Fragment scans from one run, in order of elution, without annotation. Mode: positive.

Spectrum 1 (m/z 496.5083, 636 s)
ms2 <- data.frame(mz = c(283.263, 311.294, 312.301, 313.301, 496.508),
  y = c(0.24, 1.00, 0.21, 0.04, 0.49))

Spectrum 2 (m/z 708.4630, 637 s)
ms2 <- data.frame(mz = c(133.085, 144.077, 166.089, 177.113, 309.277, 310.282, 311.294, 323.258, 324.267, 325.274, 708.463),
  y = c(0.05, 0.05, 0.03, 0.06, 0.08, 0.03, 0.03, 0.06, 0.03, 0.03, 1.00))

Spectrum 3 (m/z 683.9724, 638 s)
ms2 <- data.frame(mz = c(133.086, 144.077, 166.088, 177.112, 188.101, 283.263, 311.295, 312.295, 323.255, 680.438),
  y = c(0.76, 0.46, 0.49, 1.00, 0.54, 0.55, 0.34, 0.36, 0.32, 0.55))

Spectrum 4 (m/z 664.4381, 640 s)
ms2 <- data.frame(mz = c(133.089, 144.079, 177.112, 297.281, 307.268, 333.194, 377.213, 661.477, 664.437),
  y = c(0.04, 0.04, 0.02, 0.02, 0.02, 0.02, 0.02, 0.02, 1.00))

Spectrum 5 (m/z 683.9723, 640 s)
ms2 <- data.frame(mz = c(133.087, 188.104, 283.265, 311.297, 680.448),
  y = c(1.00, 0.61, 0.90, 0.77, 0.47))

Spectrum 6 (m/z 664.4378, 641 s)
ms2 <- data.frame(mz = c(133.084, 144.077, 177.111, 188.106, 297.278, 311.294, 377.218, 664.437),
  y = c(0.03, 0.06, 0.03, 0.02, 0.03, 0.03, 0.03, 1.00))

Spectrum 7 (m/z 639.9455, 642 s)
ms2 <- data.frame(mz = c(133.086, 144.078, 166.088, 188.104, 333.188),
  y = c(1.00, 0.83, 0.42, 0.49, 0.28))

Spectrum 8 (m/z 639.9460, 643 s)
ms2 <- data.frame(mz = c(133.088, 144.077, 166.091, 177.113, 188.104, 232.136, 253.213, 254.218, 309.278, 310.284, 331.179, 333.186, 377.217, 613.329),
  y = c(1.00, 0.74, 0.51, 0.41, 0.37, 0.24, 0.25, 0.24, 0.30, 0.21, 0.21, 0.28, 0.42, 0.21))

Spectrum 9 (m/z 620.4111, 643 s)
ms2 <- data.frame(mz = c(144.079, 177.113, 333.185, 377.218, 613.342, 620.411),
  y = c(0.03, 0.03, 0.02, 0.03, 0.03, 1.00))

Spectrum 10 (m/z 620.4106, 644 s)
ms2 <- data.frame(mz = c(133.086, 144.079, 166.090, 177.112, 221.138, 269.248, 333.183, 377.214, 419.223, 421.238, 620.410),
  y = c(0.03, 0.04, 0.03, 0.03, 0.02, 0.01, 0.02, 0.02, 0.02, 0.01, 1.00))

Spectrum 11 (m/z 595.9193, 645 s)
ms2 <- data.frame(mz = c(133.087, 177.113, 188.109, 255.235, 421.246, 569.314),
  y = c(1.00, 0.89, 0.46, 0.47, 0.42, 0.54))

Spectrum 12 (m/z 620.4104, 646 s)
ms2 <- data.frame(mz = c(133.087, 144.077, 166.088, 177.115, 620.411),
  y = c(0.05, 0.03, 0.03, 0.03, 1.00))

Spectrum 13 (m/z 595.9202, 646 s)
ms2 <- data.frame(mz = c(133.086, 144.078, 166.090, 177.115, 188.104, 210.111, 221.140, 261.126, 333.185, 377.218, 569.316),
  y = c(1.00, 0.74, 0.63, 0.75, 0.44, 0.24, 0.34, 0.21, 0.43, 0.50, 0.27))

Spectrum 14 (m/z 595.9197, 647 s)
ms2 <- data.frame(mz = c(133.085, 144.077, 166.093, 177.114, 188.103, 210.117, 221.144, 222.143, 269.249, 289.163, 333.188, 377.215, 421.243, 527.389),
  y = c(1.00, 0.74, 0.83, 0.88, 0.57, 0.35, 0.34, 0.40, 0.46, 0.31, 0.65, 0.50, 0.39, 0.38))

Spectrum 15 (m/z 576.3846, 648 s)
ms2 <- data.frame(mz = c(133.088, 144.078, 166.091, 177.111, 210.116, 221.139, 227.204, 255.232, 281.250, 283.265, 309.279, 333.186, 377.217, 576.385),
  y = c(0.03, 0.03, 0.03, 0.05, 0.02, 0.02, 0.02, 0.03, 0.02, 0.03, 0.02, 0.02, 0.02, 1.00))

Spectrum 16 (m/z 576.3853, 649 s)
ms2 <- data.frame(mz = c(133.086, 144.075, 166.090, 177.112, 188.100, 227.200, 253.213, 255.233, 281.247, 283.261, 333.186, 377.217, 569.314, 576.384),
  y = c(0.03, 0.03, 0.03, 0.02, 0.03, 0.01, 0.01, 0.01, 0.01, 0.02, 0.02, 0.02, 0.02, 1.00))

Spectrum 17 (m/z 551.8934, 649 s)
ms2 <- data.frame(mz = c(133.085, 144.076, 166.091, 177.112, 227.199, 255.232, 283.264, 311.295, 377.215),
  y = c(0.47, 0.48, 0.69, 1.00, 0.61, 0.95, 0.48, 0.91, 0.53))

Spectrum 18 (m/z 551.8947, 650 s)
ms2 <- data.frame(mz = c(133.087, 144.077, 166.091, 177.113, 188.104, 199.096, 221.140, 255.233, 283.264, 333.188, 377.213, 421.241, 427.301, 499.356),
  y = c(0.69, 0.58, 0.53, 1.00, 0.34, 0.27, 0.33, 0.58, 0.25, 0.38, 0.43, 0.48, 0.26, 0.25))

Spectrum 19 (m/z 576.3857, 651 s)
ms2 <- data.frame(mz = c(144.075, 166.092, 283.265, 576.385),
  y = c(0.04, 0.03, 0.04, 1.00))

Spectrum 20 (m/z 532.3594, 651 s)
ms2 <- data.frame(mz = c(133.087, 144.075, 177.113, 421.245, 532.359),
  y = c(0.03, 0.03, 0.03, 0.04, 1.00))

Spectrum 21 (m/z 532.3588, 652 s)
ms2 <- data.frame(mz = c(133.087, 144.079, 166.091, 177.113, 221.139, 333.190, 377.215, 395.219, 463.246, 525.284, 532.358),
  y = c(0.03, 0.03, 0.02, 0.03, 0.02, 0.01, 0.02, 0.02, 0.02, 0.02, 1.00))

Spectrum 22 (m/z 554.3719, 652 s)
ms2 <- data.frame(mz = c(133.085, 144.077, 166.091, 177.113, 199.168, 227.198, 255.232, 283.263, 311.296, 377.214, 526.294, 554.371),
  y = c(0.04, 0.03, 0.02, 0.04, 0.02, 0.04, 0.03, 0.03, 0.03, 0.04, 0.02, 1.00))

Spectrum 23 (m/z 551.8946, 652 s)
ms2 <- data.frame(mz = c(133.086, 144.076, 166.088, 177.112, 255.231),
  y = c(0.81, 0.98, 0.59, 1.00, 0.57))

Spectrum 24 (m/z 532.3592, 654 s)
ms2 <- data.frame(mz = c(133.088, 144.078, 166.091, 177.112, 333.194, 375.195, 377.215, 395.220, 419.224, 463.250, 525.287, 532.359),
  y = c(0.03, 0.04, 0.03, 0.04, 0.02, 0.02, 0.03, 0.02, 0.02, 0.02, 0.02, 1.00))

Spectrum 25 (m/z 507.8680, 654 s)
ms2 <- data.frame(mz = c(133.089, 144.076, 166.090, 177.114, 333.190, 377.219, 419.220, 481.264),
  y = c(1.00, 0.94, 0.52, 0.69, 0.40, 0.52, 0.48, 0.56))

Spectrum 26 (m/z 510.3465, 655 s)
ms2 <- data.frame(mz = c(133.086, 144.077, 171.106, 177.112, 287.147, 297.277, 377.219, 421.246, 437.237, 469.348, 510.346),
  y = c(0.04, 0.03, 0.02, 0.04, 0.02, 0.01, 0.03, 0.03, 0.02, 0.01, 1.00))

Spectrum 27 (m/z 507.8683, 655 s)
ms2 <- data.frame(mz = c(133.088, 144.076, 166.090, 177.113, 221.137, 265.160, 289.168, 375.199, 377.217, 421.245, 441.326, 481.260),
  y = c(0.88, 0.60, 0.80, 1.00, 0.49, 0.32, 0.32, 0.28, 0.35, 0.31, 0.28, 0.71))

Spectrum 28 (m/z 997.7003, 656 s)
ms2 <- data.frame(mz = c(133.088, 997.700),
  y = c(0.05, 1.00))

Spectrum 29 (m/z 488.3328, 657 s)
ms2 <- data.frame(mz = c(133.087, 144.077, 177.113, 377.213, 437.234, 481.257, 485.375, 488.333),
  y = c(0.03, 0.03, 0.03, 0.04, 0.03, 0.04, 0.03, 1.00))

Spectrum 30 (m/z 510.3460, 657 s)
ms2 <- data.frame(mz = c(144.078, 166.095, 177.115, 481.268, 510.346),
  y = c(0.05, 0.05, 0.05, 0.04, 1.00))

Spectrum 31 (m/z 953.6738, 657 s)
ms2 <- data.frame(mz = c(133.083, 177.113, 953.675),
  y = c(0.02, 0.02, 1.00))

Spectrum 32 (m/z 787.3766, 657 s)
ms2 <- data.frame(mz = c(103.076, 147.100, 184.074, 787.376),
  y = c(0.02, 0.03, 0.03, 1.00))

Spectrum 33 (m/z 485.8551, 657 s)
ms2 <- data.frame(mz = c(133.086, 144.079, 166.091, 177.113, 377.217, 481.260, 482.254),
  y = c(0.34, 0.58, 0.65, 0.65, 0.39, 1.00, 0.36))

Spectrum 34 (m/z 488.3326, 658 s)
ms2 <- data.frame(mz = c(133.088, 144.076, 481.260, 488.331),
  y = c(0.06, 0.07, 0.06, 1.00))

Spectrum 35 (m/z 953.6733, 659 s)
ms2 <- data.frame(mz = c(413.263, 953.674),
  y = c(0.04, 1.00))

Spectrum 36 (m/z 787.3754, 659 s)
ms2 <- data.frame(mz = c(184.077, 393.300, 394.303, 395.219, 396.219, 413.263, 414.265, 787.374),
  y = c(0.09, 0.07, 0.04, 0.06, 0.03, 0.05, 0.03, 1.00))

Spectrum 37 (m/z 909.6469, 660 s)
ms2 <- data.frame(mz = c(133.087, 909.649),
  y = c(0.01, 1.00))

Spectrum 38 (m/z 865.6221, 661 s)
ms2 <- data.frame(mz = c(133.086, 865.622),
  y = c(0.01, 1.00))

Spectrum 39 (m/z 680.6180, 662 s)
ms2 <- data.frame(mz = c(245.227, 263.239, 283.263, 307.264, 308.267, 311.294, 312.297, 313.309, 323.258, 325.274, 326.277, 678.604, 680.618),
  y = c(0.05, 0.12, 0.04, 0.32, 0.08, 1.00, 0.26, 0.04, 0.10, 0.13, 0.07, 0.13, 0.58))

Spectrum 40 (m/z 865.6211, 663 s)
ms2 <- data.frame(mz = c(865.621),
  y = c(1.00))

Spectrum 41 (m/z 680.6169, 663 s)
ms2 <- data.frame(mz = c(263.236, 307.265, 308.269, 309.278, 311.295, 312.297, 313.297, 323.258, 325.271, 678.602, 680.616),
  y = c(0.08, 0.19, 0.04, 0.06, 1.00, 0.23, 0.06, 0.24, 0.11, 0.15, 0.42))

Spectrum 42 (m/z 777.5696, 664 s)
ms2 <- data.frame(mz = c(133.087, 777.569),
  y = c(0.01, 1.00))

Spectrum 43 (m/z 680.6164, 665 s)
ms2 <- data.frame(mz = c(121.105, 245.225, 263.239, 307.264, 309.278, 311.296, 312.298, 323.260, 324.263, 325.273, 678.603, 680.616),
  y = c(0.05, 0.07, 0.05, 0.18, 0.06, 1.00, 0.20, 0.21, 0.06, 0.07, 0.26, 0.39))

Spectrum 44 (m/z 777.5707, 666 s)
ms2 <- data.frame(mz = c(133.087, 777.570),
  y = c(0.01, 1.00))

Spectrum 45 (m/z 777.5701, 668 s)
ms2 <- data.frame(mz = c(777.569),
  y = c(1.00))

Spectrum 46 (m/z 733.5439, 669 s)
ms2 <- data.frame(mz = c(731.521, 733.543),
  y = c(0.01, 1.00))

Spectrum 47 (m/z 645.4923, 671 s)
ms2 <- data.frame(mz = c(645.492),
  y = c(1.00))

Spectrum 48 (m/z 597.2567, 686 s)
ms2 <- data.frame(mz = c(255.232, 269.247, 270.250, 283.263, 284.269, 297.278, 597.256),
  y = c(0.01, 0.06, 0.01, 0.05, 0.01, 0.02, 1.00))

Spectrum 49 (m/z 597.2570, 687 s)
ms2 <- data.frame(mz = c(242.217, 255.233, 256.234, 269.248, 270.250, 283.265, 284.268, 297.277, 597.257),
  y = c(0.01, 0.03, 0.01, 0.08, 0.02, 0.08, 0.01, 0.02, 1.00))

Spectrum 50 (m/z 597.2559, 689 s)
ms2 <- data.frame(mz = c(255.233, 256.235, 269.248, 270.252, 283.264, 284.268, 297.279, 595.391, 595.453, 597.255),
  y = c(0.29, 0.05, 0.94, 0.19, 1.00, 0.23, 0.22, 0.04, 0.06, 0.75))

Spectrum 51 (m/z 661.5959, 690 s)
ms2 <- data.frame(mz = c(109.099, 281.245, 283.266, 307.263, 308.265, 309.279, 310.282, 311.292, 661.595),
  y = c(0.03, 0.06, 0.06, 0.49, 0.14, 1.00, 0.14, 0.09, 0.13))

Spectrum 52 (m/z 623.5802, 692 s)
ms2 <- data.frame(mz = c(269.247, 270.252, 281.250, 283.263, 284.265, 295.264, 296.266, 297.278, 298.280, 309.280, 310.282, 311.289, 622.024, 623.578),
  y = c(0.93, 0.21, 0.19, 0.34, 0.10, 0.33, 0.07, 0.20, 0.05, 1.00, 0.17, 0.05, 0.10, 0.22))

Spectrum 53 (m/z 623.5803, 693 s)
ms2 <- data.frame(mz = c(269.248, 270.251, 281.245, 283.265, 284.268, 295.265, 296.267, 297.278, 298.281, 309.279, 310.281, 311.290, 622.026, 623.579),
  y = c(1.00, 0.33, 0.19, 0.57, 0.14, 0.64, 0.14, 0.25, 0.09, 0.89, 0.28, 0.06, 0.08, 0.37))

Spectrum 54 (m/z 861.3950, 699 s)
ms2 <- data.frame(mz = c(147.100, 861.394),
  y = c(0.04, 1.00))

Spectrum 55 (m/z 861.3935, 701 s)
ms2 <- data.frame(mz = c(103.077, 147.102, 861.393),
  y = c(0.03, 0.02, 1.00))

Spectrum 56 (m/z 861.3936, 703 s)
ms2 <- data.frame(mz = c(103.075, 147.104, 861.393),
  y = c(0.02, 0.02, 1.00))

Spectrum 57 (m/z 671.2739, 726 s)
ms2 <- data.frame(mz = c(671.274),
  y = c(1.00))

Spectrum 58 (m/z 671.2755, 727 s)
ms2 <- data.frame(mz = c(147.104, 671.275),
  y = c(0.01, 1.00))

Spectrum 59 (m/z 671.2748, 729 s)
ms2 <- data.frame(mz = c(103.076, 147.101, 671.274),
  y = c(0.01, 0.01, 1.00))

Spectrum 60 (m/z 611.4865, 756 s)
ms2 <- data.frame(mz = c(255.230, 283.265, 611.484),
  y = c(0.05, 0.19, 1.00))

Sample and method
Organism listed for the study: Homo sapiens
Acquired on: maXis
Preparation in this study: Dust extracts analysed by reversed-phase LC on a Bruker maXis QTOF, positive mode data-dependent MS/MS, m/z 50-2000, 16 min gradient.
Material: child mattress dust
Health: no asthma
Study: Mattress Dust
